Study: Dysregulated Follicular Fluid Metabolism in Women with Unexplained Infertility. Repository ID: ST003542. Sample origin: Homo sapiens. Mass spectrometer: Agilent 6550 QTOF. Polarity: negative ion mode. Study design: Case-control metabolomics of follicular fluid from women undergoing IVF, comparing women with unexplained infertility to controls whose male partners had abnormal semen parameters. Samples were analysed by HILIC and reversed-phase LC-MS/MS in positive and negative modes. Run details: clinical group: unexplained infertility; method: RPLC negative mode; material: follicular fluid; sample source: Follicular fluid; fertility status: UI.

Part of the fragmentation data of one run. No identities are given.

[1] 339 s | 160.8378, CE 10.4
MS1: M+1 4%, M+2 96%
peaks <- data.frame(x = c(160.8347, 143.8629, 119.0653, 118.9884, 116.9054),
  abundance = c(100, 55, 28, 30, 27))

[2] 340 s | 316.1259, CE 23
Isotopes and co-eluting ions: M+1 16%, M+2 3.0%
peaks <- data.frame(x = c(296.9771, 290.0895, 288.0903, 281.0290, 278.9489, 276.9693, 276.0140, 258.9616, 256.9794, 256.9376, 248.9944, 210.1518, 194.9853, 190.9892, 182.9669, 179.0832, 178.0839, 177.0713, 172.0100, 170.9852, 168.8293, 160.8277, 146.8574, 144.8453, 144.0464, 116.9918, 113.9879, 107.9956),
  abundance = c(7, 8, 7, 5, 5, 7, 4, 4, 8, 9, 4, 4, 5, 4, 4, 5, 12, 4, 9, 5, 5, 9, 6, 4, 5, 8, 4, 100))

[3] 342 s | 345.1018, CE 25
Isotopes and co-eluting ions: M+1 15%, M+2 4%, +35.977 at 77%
peaks <- data.frame(x = c(309.1620, 306.9690, 306.9395, 304.9785, 301.2074, 290.8435, 287.1531, 285.1823, 284.9855, 274.8845, 269.1490, 268.9807, 260.9879, 260.9747, 252.0974, 241.9903, 223.1850, 223.0749, 223.0081, 222.0686, 215.0049, 207.0613, 202.9869, 152.0821, 149.0455, 135.0359, 122.0207, 109.0423),
  abundance = c(48, 46, 40, 71, 100, 35, 61, 44, 44, 57, 86, 37, 32, 40, 36, 44, 34, 53, 32, 50, 33, 31, 45, 87, 30, 53, 88, 38))

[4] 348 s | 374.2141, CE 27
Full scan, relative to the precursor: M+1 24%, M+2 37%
peaks <- data.frame(x = c(357.0046, 355.9793, 354.9741, 334.9670, 319.1365, 316.9913, 316.9747, 316.1277, 307.9652, 292.9748, 288.0841, 286.9790, 266.9728, 259.9866, 252.9646, 247.0258, 244.0685, 242.9734, 231.0611, 205.9781, 205.0047, 193.1505, 162.8344, 152.0800, 123.0237, 123.0035, 109.0023, 107.9937),
  abundance = c(49, 64, 72, 58, 49, 100, 91, 41, 48, 42, 48, 44, 45, 41, 64, 49, 50, 57, 51, 63, 51, 44, 46, 90, 57, 50, 83, 82))

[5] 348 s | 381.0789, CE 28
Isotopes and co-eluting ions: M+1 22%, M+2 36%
peaks <- data.frame(x = c(361.9807, 347.2159, 322.9560, 314.9602, 303.9787, 302.1690, 301.1767, 286.1496, 276.9461, 265.9663, 252.9772, 246.8297, 236.9888, 235.0058, 228.9853, 222.0681, 214.9822, 187.8654, 171.9524, 166.0900, 163.0612, 160.8355, 159.0230, 150.0158, 145.8332, 144.9784, 122.0201, 116.9900),
  abundance = c(38, 20, 35, 25, 37, 41, 94, 100, 23, 32, 28, 24, 20, 37, 21, 38, 22, 26, 24, 22, 34, 46, 23, 25, 23, 21, 89, 41))

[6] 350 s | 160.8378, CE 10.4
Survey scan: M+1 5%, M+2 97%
peaks <- data.frame(x = c(160.8355, 142.9786, 133.0120, 119.0170, 117.9216, 116.9094),
  abundance = c(100, 18, 15, 10, 16, 11))

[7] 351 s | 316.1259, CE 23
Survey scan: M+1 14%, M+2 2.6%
peaks <- data.frame(x = c(316.1284, 296.9865, 289.1004, 288.0933, 288.0565, 282.8766, 276.9834, 274.8756, 267.0000, 254.9807, 224.8519, 222.9660, 218.9804, 217.1478, 216.9553, 215.9875, 206.1139, 203.8248, 201.0017, 198.8644, 195.8074, 182.9761, 178.0840, 178.0650, 177.0668, 142.9453, 117.9940, 107.9950),
  abundance = c(38, 15, 8, 41, 15, 10, 15, 12, 12, 9, 9, 9, 15, 12, 10, 8, 21, 13, 11, 8, 9, 10, 22, 9, 11, 9, 10, 100))

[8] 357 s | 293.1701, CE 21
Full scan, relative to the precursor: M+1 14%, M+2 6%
peaks <- data.frame(x = c(272.9791, 266.9797, 253.9901, 252.9844, 250.9972, 250.1830, 249.1811, 249.0616, 246.9984, 240.9907, 228.9852, 228.9706, 228.9430, 227.0010, 195.0770, 194.1603, 193.1546, 193.1117, 192.1081, 189.9780, 177.0785, 164.9700, 140.9947, 137.0905, 136.0826, 122.9248, 121.0419, 112.9154),
  abundance = c(13, 6, 8, 10, 6, 16, 19, 6, 8, 12, 12, 8, 6, 5, 9, 32, 100, 13, 30, 7, 7, 6, 7, 10, 21, 6, 6, 10))

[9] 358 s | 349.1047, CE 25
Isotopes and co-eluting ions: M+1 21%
peaks <- data.frame(x = c(349.1060, 332.9671, 330.9834, 328.9793, 312.9854, 310.9736, 290.9841, 272.1620, 272.1245, 271.1652, 271.1132, 270.1523, 269.1486, 269.0830, 268.9834, 262.9928, 254.9701, 248.9893, 244.9786, 216.9653, 159.0788, 159.0618, 146.0655, 145.0536, 132.9840, 128.9910, 123.0001, 105.9917),
  abundance = c(75, 5, 3, 5, 4, 5, 12, 7, 4, 36, 3, 23, 100, 6, 4, 4, 4, 5, 7, 5, 4, 3, 3, 5, 5, 4, 4, 3))

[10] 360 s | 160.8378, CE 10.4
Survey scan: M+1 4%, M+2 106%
peaks <- data.frame(x = c(160.8373, 143.8374, 127.8584, 122.9817, 118.9175, 118.8915, 118.0155, 116.9173, 106.0133),
  abundance = c(100, 18, 7, 5, 20, 7, 8, 16, 12))

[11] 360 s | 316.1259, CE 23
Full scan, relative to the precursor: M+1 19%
peaks <- data.frame(x = c(301.8302, 298.9585, 296.9681, 288.0874, 278.9791, 268.9792, 266.9745, 256.9841, 252.9901, 244.0380, 240.9290, 239.0097, 230.9756, 229.9925, 229.1906, 217.1013, 178.0831, 175.1083, 175.0108, 151.9244, 150.0850, 146.8627, 138.8904, 125.8702, 116.9938, 108.0166, 107.9953, 107.9815),
  abundance = c(10, 16, 19, 18, 22, 21, 30, 14, 13, 18, 10, 15, 10, 10, 11, 11, 17, 14, 10, 16, 16, 17, 10, 11, 10, 23, 100, 22))

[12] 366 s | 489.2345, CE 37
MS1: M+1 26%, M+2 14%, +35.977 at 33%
peaks <- data.frame(x = c(387.1143, 369.1328, 359.9778, 356.9597, 352.9695, 309.9788, 306.9645, 261.0121, 258.9496, 250.9985, 229.0028, 226.9823, 202.9428, 192.9693, 191.1045, 178.0361, 177.9671, 177.0298, 177.0128, 160.8401, 160.0015, 154.9874, 149.0555, 143.0416, 133.0393, 121.0263, 120.0094, 111.0043),
  abundance = c(4, 3, 3, 4, 4, 3, 6, 3, 3, 3, 5, 4, 6, 6, 5, 7, 4, 40, 16, 6, 4, 3, 4, 100, 6, 3, 9, 4))
